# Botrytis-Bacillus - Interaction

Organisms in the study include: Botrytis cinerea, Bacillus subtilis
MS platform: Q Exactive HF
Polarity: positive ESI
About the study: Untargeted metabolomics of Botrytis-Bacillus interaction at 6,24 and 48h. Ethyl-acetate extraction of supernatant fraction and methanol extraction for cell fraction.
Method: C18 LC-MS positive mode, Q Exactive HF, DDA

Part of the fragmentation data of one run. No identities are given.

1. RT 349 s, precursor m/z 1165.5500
mz[124.9373]=10.2;
mz[142.9479]=100.0;
mz[203.1958]=4.0;
mz[236.2120]=4.7;
mz[278.0712]=5.6;
mz[341.8885]=4.4;
mz[352.2643]=4.4;
mz[441.3145]=4.7;
mz[485.3025]=100.0;
mz[489.2854]=4.8;
mz[507.2834]=8.7;
mz[605.2613]=51.8;
mz[689.1407]=4.5;
mz[1067.5564]=6.2

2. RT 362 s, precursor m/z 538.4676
mz[57.0705]=11.3;
mz[59.0498]=3.6;
mz[74.0970]=100.0;
mz[221.1500]=16.9;
mz[238.0213]=3.4;
mz[306.8216]=3.5;
mz[380.2870]=3.4;
mz[391.3504]=3.6;
mz[441.2849]=3.3;
mz[512.7474]=3.2

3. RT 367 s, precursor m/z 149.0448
mz[65.0392]=28.7;
mz[73.0474]=50.8;
mz[91.0578]=100.0;
mz[93.0368]=43.1;
mz[121.0283]=79.1;
mz[149.0440]=45.7

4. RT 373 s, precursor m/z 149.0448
mz[73.0471]=53.7;
mz[91.0575]=100.0;
mz[93.0373]=40.5;
mz[93.0698]=46.6;
mz[108.9452]=33.4;
mz[121.0284]=72.2;
mz[149.0444]=58.3

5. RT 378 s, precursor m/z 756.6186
mz[57.0705]=12.7;
mz[74.0969]=100.0;
mz[335.7304]=4.1;
mz[353.8312]=4.2

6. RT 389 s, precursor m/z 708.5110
mz[57.0704]=14.2;
mz[67.0268]=4.8;
mz[225.1860]=5.7;
mz[303.3199]=17.1;
mz[316.9559]=5.3;
mz[327.0771]=15.3;
mz[357.8911]=5.0;
mz[379.9822]=5.7;
mz[383.1400]=41.7;
mz[439.2035]=54.3;
mz[495.2660]=100.0;
mz[551.3281]=57.3;
mz[607.3902]=25.5;
mz[663.4473]=9.7

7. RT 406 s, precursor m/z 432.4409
mz[57.0704]=10.7;
mz[58.8387]=3.6;
mz[65.6644]=4.0;
mz[74.0970]=100.0;
mz[74.2381]=3.7;
mz[93.4378]=3.2;
mz[104.7501]=3.3;
mz[220.0844]=22.3

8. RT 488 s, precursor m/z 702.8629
mz[52.0464]=3.8;
mz[90.9770]=78.4;
mz[158.9641]=59.2;
mz[171.0190]=3.9;
mz[226.9510]=100.0;
mz[294.9412]=4.1;
mz[362.9272]=4.7;
mz[509.6594]=3.9

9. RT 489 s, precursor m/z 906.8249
mz[90.9771]=40.7;
mz[158.9640]=46.8;
mz[218.8044]=3.6;
mz[218.8291]=14.1;
mz[226.9512]=100.0;
mz[294.9402]=5.2;
mz[362.9256]=22.6;
mz[430.9114]=8.5

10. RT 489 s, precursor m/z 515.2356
mz[124.9376]=5.5;
mz[198.9740]=100.0;
mz[216.9842]=4.2;
mz[389.7456]=3.4;
mz[423.1284]=6.1;
mz[423.1879]=74.6;
mz[515.2355]=21.2

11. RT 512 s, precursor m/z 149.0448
mz[51.0593]=9.5;
mz[65.0392]=19.1;
mz[72.9379]=14.0;
mz[73.0473]=49.0;
mz[75.0266]=28.7;
mz[91.0579]=100.0;
mz[93.0372]=55.5;
mz[107.9059]=19.4;
mz[113.9640]=13.1;
mz[115.9699]=25.8;
mz[121.0285]=43.8;
mz[121.8632]=10.9;
mz[131.9746]=23.6;
mz[143.9265]=20.8;
mz[149.0449]=49.6

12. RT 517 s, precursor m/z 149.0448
mz[52.9590]=10.7;
mz[53.8948]=10.1;
mz[65.0390]=19.3;
mz[67.0817]=10.7;
mz[72.9375]=15.5;
mz[73.0472]=46.9;
mz[75.0267]=29.2;
mz[79.9493]=15.8;
mz[91.0580]=100.0;
mz[93.0368]=50.4;
mz[107.9062]=13.6;
mz[113.9638]=17.7;
mz[115.9702]=29.8;
mz[121.0288]=71.1;
mz[121.0379]=14.2;
mz[138.9861]=19.9;
mz[143.9275]=28.8;
mz[149.0448]=46.1

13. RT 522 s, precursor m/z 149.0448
mz[72.9378]=10.1;
mz[73.0473]=51.0;
mz[75.0266]=23.7;
mz[91.0578]=100.0;
mz[93.0373]=47.4;
mz[107.9060]=12.4;
mz[108.9016]=11.0;
mz[115.9700]=31.0;
mz[116.9662]=20.7;
mz[121.0287]=45.6;
mz[121.0385]=10.4;
mz[121.0650]=10.2;
mz[122.1514]=11.0;
mz[125.9167]=14.2;
mz[142.0636]=9.0;
mz[143.9272]=21.9;
mz[149.0449]=41.1

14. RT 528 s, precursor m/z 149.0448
mz[65.0393]=13.0;
mz[73.0472]=44.7;
mz[75.0268]=26.2;
mz[91.0579]=100.0;
mz[93.0370]=52.3;
mz[93.0698]=13.4;
mz[107.9061]=25.4;
mz[115.9699]=35.1;
mz[116.9666]=14.6;
mz[121.0284]=44.0;
mz[121.0381]=9.8;
mz[138.9860]=12.0;
mz[143.9268]=25.3;
mz[149.0443]=62.9

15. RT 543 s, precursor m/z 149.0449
mz[60.9218]=8.4;
mz[65.0392]=13.2;
mz[73.0475]=42.3;
mz[75.0266]=24.6;
mz[91.0577]=100.0;
mz[93.0373]=50.8;
mz[107.9059]=12.2;
mz[115.9699]=33.5;
mz[116.9672]=16.0;
mz[121.0291]=42.2;
mz[121.0383]=11.7;
mz[138.9862]=9.5;
mz[143.9274]=15.2;
mz[143.9766]=9.4;
mz[149.0452]=65.6

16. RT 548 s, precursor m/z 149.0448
mz[65.0393]=13.0;
mz[73.0473]=33.4;
mz[75.0266]=12.1;
mz[91.0578]=100.0;
mz[93.0374]=48.0;
mz[101.8737]=7.7;
mz[107.9061]=11.6;
mz[115.9703]=23.2;
mz[121.0284]=41.0;
mz[133.0145]=10.4;
mz[149.0446]=48.4

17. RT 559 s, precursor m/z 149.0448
mz[65.0390]=17.6;
mz[73.0473]=48.4;
mz[75.0267]=20.9;
mz[91.0578]=100.0;
mz[93.0371]=50.3;
mz[115.9700]=27.7;
mz[121.0284]=46.1;
mz[121.0390]=9.0;
mz[149.0448]=67.6

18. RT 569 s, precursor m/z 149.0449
mz[65.0390]=9.8;
mz[67.9351]=8.6;
mz[73.0473]=41.4;
mz[75.0265]=20.2;
mz[91.0579]=100.0;
mz[93.0374]=44.3;
mz[115.9701]=11.9;
mz[116.9661]=12.9;
mz[121.0284]=36.1;
mz[121.0383]=10.8;
mz[139.9829]=8.0;
mz[143.9273]=12.8;
mz[149.0445]=46.6

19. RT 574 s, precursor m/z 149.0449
mz[65.0392]=14.7;
mz[73.0473]=47.7;
mz[75.0267]=25.0;
mz[91.0579]=100.0;
mz[93.0375]=57.5;
mz[107.0489]=7.9;
mz[107.9062]=11.4;
mz[115.9704]=16.2;
mz[116.9665]=11.8;
mz[121.0284]=33.6;
mz[121.0387]=13.9;
mz[138.9867]=9.2;
mz[149.0444]=55.1

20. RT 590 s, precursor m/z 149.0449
mz[65.0394]=10.3;
mz[73.0473]=39.1;
mz[75.0267]=23.4;
mz[91.0578]=100.0;
mz[93.0372]=38.1;
mz[115.9700]=15.6;
mz[116.9664]=10.3;
mz[121.0283]=26.5;
mz[121.0384]=10.8;
mz[143.9271]=8.3;
mz[149.0448]=36.8

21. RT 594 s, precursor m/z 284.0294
mz[73.0473]=11.5;
mz[74.0349]=10.8;
mz[92.0571]=11.2;
mz[267.9971]=14.1;
mz[269.9738]=100.0
